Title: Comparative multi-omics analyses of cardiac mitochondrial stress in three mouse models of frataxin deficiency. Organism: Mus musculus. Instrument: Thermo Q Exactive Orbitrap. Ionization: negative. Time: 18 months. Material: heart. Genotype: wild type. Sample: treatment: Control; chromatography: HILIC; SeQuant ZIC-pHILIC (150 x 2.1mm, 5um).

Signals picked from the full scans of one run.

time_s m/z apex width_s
706 142.015 2.9e4 27
706 157.025 2.5e4 12
707 253.050 3.0e5 10
707 210.911 1.8e5 10
707 458.048 1.5e5 10
707 132.037 1.2e5 12
707 636.199 1.2e5 12
707 615.154 1.0e5 10
707 440.051 8.6e4 10
707 131.991 8.4e4 6
707 244.960 8.3e4 9
707 189.962 7.1e4 11
707 356.952 6.1e4 5
707 378.933 5.4e4 6
707 264.934 5.0e4 6
707 377.997 4.9e4 7
707 322.073 4.7e4 7
707 208.962 4.7e4 10
707 283.944 4.1e4 5
707 376.927 3.6e4 5
707 251.989 3.5e4 12
707 164.994 3.4e4 43
707 288.888 3.4e4 7
707 480.030 2.9e4 12
707 388.975 2.9e4 6
708 190.952 1.4e5 9
708 304.079 8.7e4 14
708 344.970 7.5e4 18
708 190.959 6.3e4 10
708 267.939 6.0e4 12
708 274.105 4.8e4 19
708 142.998 4.6e4 20
708 287.987 4.4e4 6
708 268.937 4.2e4 12
708 426.987 4.0e4 5
708 260.125 3.7e4 8
708 135.020 3.0e4 29
708 285.002 2.7e4 7
708 76.012 2.5e4 14
710 563.183 1.2e5 26
710 303.013 1.0e5 10
710 503.162 8.9e4 20
710 385.031 8.8e4 8
710 127.004 6.9e4 35
710 236.015 6.6e4 15
710 362.928 6.0e4 15
710 284.950 5.9e4 12
710 263.009 5.9e4 8
710 139.007 5.6e4 26
710 321.023 5.0e4 9
710 137.003 3.3e4 26
710 341.109 3.3e4 15
710 300.955 3.2e4 6
710 175.047 2.8e4 8
711 105.019 3.5e5 84
711 192.988 1.5e5 10
711 428.058 8.5e4 11
711 407.013 6.2e4 9
711 217.083 5.7e4 10
711 189.040 5.1e4 33
711 379.068 4.6e4 14
711 247.094 3.6e4 9
711 109.029 3.6e4 25
711 191.011 3.2e4 25
711 119.039 3.0e4 25
711 169.062 2.9e4 24
712 580.122 1.8e5 11
712 547.084 1.4e5 8
712 236.024 1.1e5 11
712 367.105 1.1e5 6
712 300.049 1.0e5 20
712 225.062 9.9e4 11
712 777.207 8.0e4 8
712 397.079 5.3e4 10
712 620.101 4.9e4 6
712 274.991 4.7e4 10
712 465.065 4.2e4 10
712 369.026 3.7e4 6
712 149.034 3.1e4 14
712 168.067 2.5e4 11
712 112.023 2.5e4 37
713 111.009 3.0e5 44
713 261.073 2.7e5 9
713 355.041 1.4e5 8
713 162.041 1.1e5 11
713 154.062 8.4e4 28
713 447.003 8.3e4 8
713 283.030 7.7e4 11
713 208.029 6.7e4 9
713 116.929 5.9e4 16
713 361.008 5.7e4 9
713 190.036 5.2e4 34
713 243.062 4.7e4 8
713 242.052 4.7e4 5
713 313.004 4.5e4 25
713 169.098 4.0e4 29
713 195.906 3.9e4 20
713 116.972 3.6e4 8
713 278.982 3.5e4 6
713 202.026 3.2e4 29
713 183.008 2.8e4 5
713 198.008 2.7e4 22
713 238.039 2.5e4 10
715 270.102 2.6e5 104
715 194.906 2.4e5 13
715 145.051 2.2e5 15
715 99.006 1.7e5 47
715 230.022 1.5e5 14
715 144.006 1.2e5 47
715 390.981 8.0e4 14
715 172.958 7.5e4 15
715 217.119 7.0e4 10
715 223.020 5.7e4 10
715 304.981 4.2e4 6
715 291.028 2.9e4 17
715 126.003 2.5e4 8
716 304.044 1.9e5 11
716 382.101 1.7e5 8
716 357.104 1.6e5 10
716 540.054 9.8e4 22
716 335.013 6.6e4 9
716 467.034 4.5e4 6
716 216.013 4.4e4 188
716 468.130 4.1e4 9
716 89.027 3.2e4 11
716 121.041 3.1e4 20
716 500.072 3.0e4 6
717 326.961 3.3e5 8
717 212.963 2.4e5 9
717 308.099 1.9e5 10
717 351.070 1.8e5 8
717 282.999 1.6e5 11
717 318.059 8.4e4 6
717 342.966 8.2e4 9
717 230.973 4.6e4 9
717 249.983 4.6e4 8
717 675.175 4.3e4 6
717 404.938 4.1e4 5
717 360.070 3.7e4 5
717 266.088 3.5e4 14
717 250.980 2.7e4 6
717 228.965 2.6e4 9
718 478.090 3.1e5 11
718 480.112 1.2e5 6
718 222.015 8.2e4 10
718 150.992 5.4e4 66
718 333.060 4.0e4 6
718 99.045 3.5e4 67
718 401.057 3.3e4 19
720 78.959 3.3e5 4
720 518.069 1.5e5 16
720 334.008 1.2e5 10
720 260.089 8.6e4 12
720 444.943 8.1e4 12
720 554.113 7.7e4 7
720 317.028 6.2e4 15
720 376.065 6.1e4 6
720 560.081 6.0e4 7
720 432.102 6.0e4 9
720 261.002 5.8e4 17
720 614.124 4.7e4 10
720 307.044 3.5e4 12
720 480.964 3.4e4 6
720 130.042 3.0e4 10
720 154.026 2.6e4 11
721 221.025 2.1e5 101
721 372.070 1.4e5 10
721 506.021 7.9e4 11
721 296.021 7.1e4 16
721 333.023 5.7e4 16
721 558.997 5.3e4 14
721 529.118 4.8e4 6
721 182.046 4.6e4 16
721 472.063 4.3e4 9
721 348.909 4.3e4 15
721 351.033 3.6e4 12
721 525.061 3.0e4 16
721 281.031 2.9e4 6
721 390.081 2.6e4 9
722 258.038 2.1e5 12
722 281.045 1.2e5 10
722 349.018 6.9e4 17
722 430.052 6.1e4 11
722 177.004 5.9e4 20
722 678.035 4.4e4 7
722 731.011 4.0e4 11
722 155.010 2.7e4 40
722 380.976 2.5e4 10
723 312.026 3.4e5 14
723 468.033 2.7e5 14
723 390.044 1.7e5 14
723 486.043 1.4e5 17
723 268.983 1.0e5 16
723 71.014 7.8e4 58
723 267.990 5.3e4 15
723 828.067 4.4e4 7
723 387.014 4.1e4 14
725 366.966 3.5e5 12
725 384.976 3.0e5 14
725 347.038 2.6e5 10
725 709.030 1.8e5 9
725 351.006 1.6e5 10
725 268.974 1.3e5 10
725 250.973 1.0e5 11
725 85.757 9.3e4 10
725 152.996 7.1e4 19
725 523.019 5.6e4 7
725 112.955 4.1e4 37
725 656.053 4.1e4 7
725 850.048 3.2e4 7
725 155.071 2.9e4 36
725 595.021 2.9e4 7
725 460.993 2.8e4 9
725 903.024 2.6e4 6
726 448.113 1.2e5 22
726 475.062 8.3e4 7
726 271.932 7.1e4 15
726 316.020 6.4e4 12
726 573.041 6.0e4 7
726 881.042 5.2e4 6
726 687.047 4.2e4 6
726 350.010 4.1e4 10
726 137.940 3.6e4 52
726 134.025 3.3e4 99
726 338.005 3.3e4 10
726 311.021 2.8e4 10
727 310.994 2.0e5 12
727 326.989 1.9e5 11
727 420.998 6.8e4 14
727 277.013 6.5e4 27
727 303.048 5.0e4 9
727 211.001 4.4e4 21
727 343.184 4.2e4 10
727 620.126 3.4e4 7
727 152.046 3.4e4 48
727 172.025 3.3e4 32
727 139.040 2.8e4 51
727 234.002 2.8e4 16
728 730.078 1.0e5 10
728 382.094 5.5e4 12
728 752.061 5.4e4 10
728 370.022 3.9e4 14
728 268.937 3.8e4 12
728 837.228 3.8e4 5
728 319.044 3.1e4 14
728 440.997 2.9e4 5
730 179.014 1.6e5 89
730 371.019 1.1e5 15
730 415.041 1.1e5 12
730 354.027 1.0e5 10
730 170.946 8.8e4 10
730 245.078 6.2e4 11
730 168.005 6.1e4 6
730 389.030 4.8e4 16
730 417.092 4.8e4 9
730 232.046 3.8e4 62
730 169.062 3.5e4 19
730 252.988 2.5e4 5
731 154.015 7.2e4 378
731 386.979 4.6e4 12
731 150.001 4.1e4 22
731 100.961 3.9e4 14
731 177.048 3.1e4 9
731 150.042 3.1e4 16
731 448.996 2.9e4 10
731 158.127 2.5e4 15
732 182.013 3.4e5 12
732 580.047 5.5e4 8
732 337.056 3.6e4 9
732 175.038 2.6e4 8
732 100.988 2.5e4 16
732 123.045 2.4e4 9
733 127.999 1.9e5 62
733 366.068 1.3e5 9
733 665.215 1.0e5 27
733 620.018 8.7e4 8
733 127.004 5.5e4 8
733 485.058 3.0e4 6
733 113.061 2.7e4 17
735 598.036 2.5e5 14
735 475.046 1.2e5 14
735 313.044 9.9e4 10
735 325.015 7.8e4 9
735 171.041 5.0e4 20
735 555.009 3.4e4 6
735 271.105 3.2e4 28
736 427.052 9.0e4 16
736 409.043 8.0e4 12
736 116.983 6.8e4 42
736 151.514 5.6e4 7
736 384.079 5.1e4 9
736 659.040 5.0e4 7
736 232.010 4.6e4 7
736 498.077 4.5e4 6
736 313.004 3.5e4 9
736 149.988 3.0e4 28
736 365.013 2.7e4 23
736 390.982 2.6e4 5
737 122.025 1.7e5 17
737 264.018 7.5e4 11
737 401.005 4.4e4 10
737 120.981 3.3e4 7
737 666.219 3.1e4 17
737 204.999 3.1e4 9
737 144.038 2.7e4 13
737 405.032 2.5e4 7
738 637.058 2.1e5 9
738 192.018 1.3e5 9
738 647.064 1.2e5 10
738 171.103 6.2e4 410
738 422.954 4.6e4 11
738 294.993 4.4e4 17
738 149.024 3.5e4 47
738 130.042 3.5e4 26
738 124.052 3.0e4 14
738 192.991 2.7e4 9
738 306.040 2.7e4 10
738 166.015 2.6e4 15
740 627.069 1.3e5 9
740 352.082 7.3e4 10
740 493.026 5.6e4 9
740 772.040 3.9e4 7
740 403.028 2.8e4 6
740 622.059 2.5e4 6
741 78.957 1.7e5 9
741 730.062 1.3e5 10
741 151.514 1.0e5 9
741 152.010 1.0e5 11
741 83.014 7.5e4 20
741 426.250 6.7e4 5
741 567.063 4.9e4 10
741 725.236 4.7e4 15
741 682.106 4.1e4 9
741 463.977 3.1e4 9
742 106.508 1.5e5 12
742 437.006 9.4e4 9
742 347.003 6.4e4 20
742 130.999 5.6e4 17
742 370.055 5.3e4 9
742 203.067 4.7e4 10
742 217.003 4.5e4 62
742 281.045 4.2e4 7
742 147.036 4.1e4 15
742 88.012 3.5e4 17
742 119.039 3.2e4 22
742 142.014 3.1e4 15
742 371.046 3.0e4 9
742 773.086 3.0e4 10
743 613.140 2.6e5 12
743 453.065 2.3e5 9
743 504.000 1.8e5 15
743 212.006 8.7e4 9
743 158.925 7.2e4 11
743 666.064 7.2e4 9
743 94.787 6.3e4 11
743 164.035 5.9e4 130
743 442.017 4.3e4 16
743 208.018 3.8e4 17
743 94.785 2.6e4 11
744 435.054 3.5e5 9
744 379.028 2.9e5 10
744 85.029 2.6e5 20
744 168.991 2.5e5 10
744 670.057 1.5e5 10
744 387.118 1.4e5 12
744 191.011 6.1e4 9
744 596.020 5.6e4 9
744 733.105 3.2e4 12
744 377.013 3.0e4 6
744 256.236 2.9e4 29
744 162.023 2.6e4 12
746 252.018 2.8e5 17
746 141.019 6.4e4 13
746 173.129 4.0e4 10
746 208.054 3.0e4 31
746 204.051 2.9e4 10
746 112.988 2.8e4 16
746 413.026 2.8e4 5
747 875.033 2.1e5 15
747 122.025 1.8e5 9
747 258.038 6.7e4 18
747 714.165 5.1e4 16
747 425.782 4.1e4 5
747 212.979 3.3e4 10
747 206.013 2.6e4 7
748 253.050 1.9e5 11
748 356.579 1.7e5 14
748 394.021 1.1e5 9
748 872.083 6.8e4 7
748 157.014 6.2e4 11
748 441.033 5.8e4 16
748 186.041 5.7e4 9
748 897.015 2.6e4 7
749 157.051 1.2e5 93
749 159.030 5.8e4 35
749 628.056 5.6e4 6
749 468.058 5.3e4 7
749 177.032 2.9e4 10
749 152.072 2.6e4 14
749 423.059 2.5e4 6
